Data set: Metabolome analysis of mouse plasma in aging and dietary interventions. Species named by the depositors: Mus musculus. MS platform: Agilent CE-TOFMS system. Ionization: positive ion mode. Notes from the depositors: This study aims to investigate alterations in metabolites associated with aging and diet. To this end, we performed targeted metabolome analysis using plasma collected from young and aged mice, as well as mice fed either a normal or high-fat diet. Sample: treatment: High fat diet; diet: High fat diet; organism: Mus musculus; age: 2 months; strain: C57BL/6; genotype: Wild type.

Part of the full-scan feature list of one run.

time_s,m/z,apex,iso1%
2432,195.039,9.9e3,-
2432,161.031,4.7e3,-
2432,133.041,3.9e3,-
2432,297.245,3.2e3,-
2433,66.549,4.8e3,-
2435,107.069,4.2e3,-
2436,112.028,1.2e4,-
2436,253.078,6.1e3,23
2436,66.884,3.3e3,-
2436,158.555,1.1e4,-
2436,179.074,7.4e3,15
2436,158.161,4.2e3,-
2437,65.991,8.6e3,-
2437,151.067,4.7e3,-
2438,310.237,4.5e3,-
2438,171.090,2.9e3,-
2439,644.012,9.4e3,-
2439,297.239,4.4e3,22
2440,65.921,9.6e3,-
2440,213.064,2.7e3,-
2440,196.591,8.0e3,-
2440,66.653,4.1e3,-
2441,197.087,6.9e3,-
2441,297.245,4.2e3,-
2441,487.359,3.4e3,-
2441,126.079,2.6e3,-
2442,385.291,3.0e3,-
2442,210.063,7.4e3,25
2443,65.949,8.8e3,-
2443,150.564,6.1e3,-
2443,83.149,3.1e3,-
2443,166.042,2.9e3,-
2444,369.302,5.7e3,-
2444,457.346,2.7e3,-
2445,229.070,1.0e4,-
2445,66.230,7.6e3,-
2445,249.077,5.0e3,-
2448,55.035,8.5e3,-
2448,68.015,3.1e3,-
2449,115.316,4.5e3,-
2449,66.757,3.4e3,-
2450,68.020,3.5e3,-
2450,194.072,8.0e3,29
2450,240.098,6.4e3,37
2450,115.285,6.2e3,-
2450,195.063,4.4e3,-
2451,248.086,9.4e3,27
2451,246.067,8.9e3,-
2451,66.785,3.3e3,-
2451,174.536,3.0e3,-
2452,292.093,5.7e3,-
2454,55.038,6.6e3,-
2454,117.043,5.5e3,-
2455,149.118,9.8e3,-
2455,93.416,7.3e3,-
2455,151.095,4.5e3,-
2455,336.105,4.3e3,-
2455,94.141,4.2e3,-
2455,185.385,2.7e3,-
2456,66.390,5.0e3,-
2456,193.090,3.1e3,-
2456,283.091,6.3e3,-
2456,190.078,4.1e3,-
2456,93.840,3.1e3,-
2457,103.039,6.5e3,-
2457,126.075,5.9e3,-
2457,94.008,2.5e3,-
2458,289.094,2.9e3,-
2458,123.067,2.5e3,-
2458,93.377,8.7e3,-
2458,371.112,3.9e3,-
2458,97.173,3.6e3,-
2458,205.072,2.8e3,-
2458,94.230,2.6e3,-
2460,115.285,5.4e3,-
2460,159.055,1.1e4,-
2460,246.073,9.1e3,32
2460,93.483,6.4e3,-
2460,290.078,6.1e3,-
2460,352.584,6.1e3,-
2460,344.596,2.7e3,-
2461,372.121,7.8e3,-
2461,288.077,5.5e3,-
2461,204.582,5.0e3,-
2461,336.099,4.7e3,-
2461,238.078,4.0e3,-
2461,284.101,3.5e3,-
2461,93.817,3.2e3,-
2462,163.063,1.2e4,-
2462,282.091,5.5e3,-
2462,209.560,5.1e3,-
2462,68.020,3.3e3,-
2462,386.096,5.4e3,33
2462,197.079,4.8e3,-
2462,219.036,2.9e3,-
2464,115.465,3.1e3,-
2464,326.120,3.3e3,-
2464,372.622,3.0e3,-
2464,66.926,2.9e3,-
2465,66.785,3.2e3,-
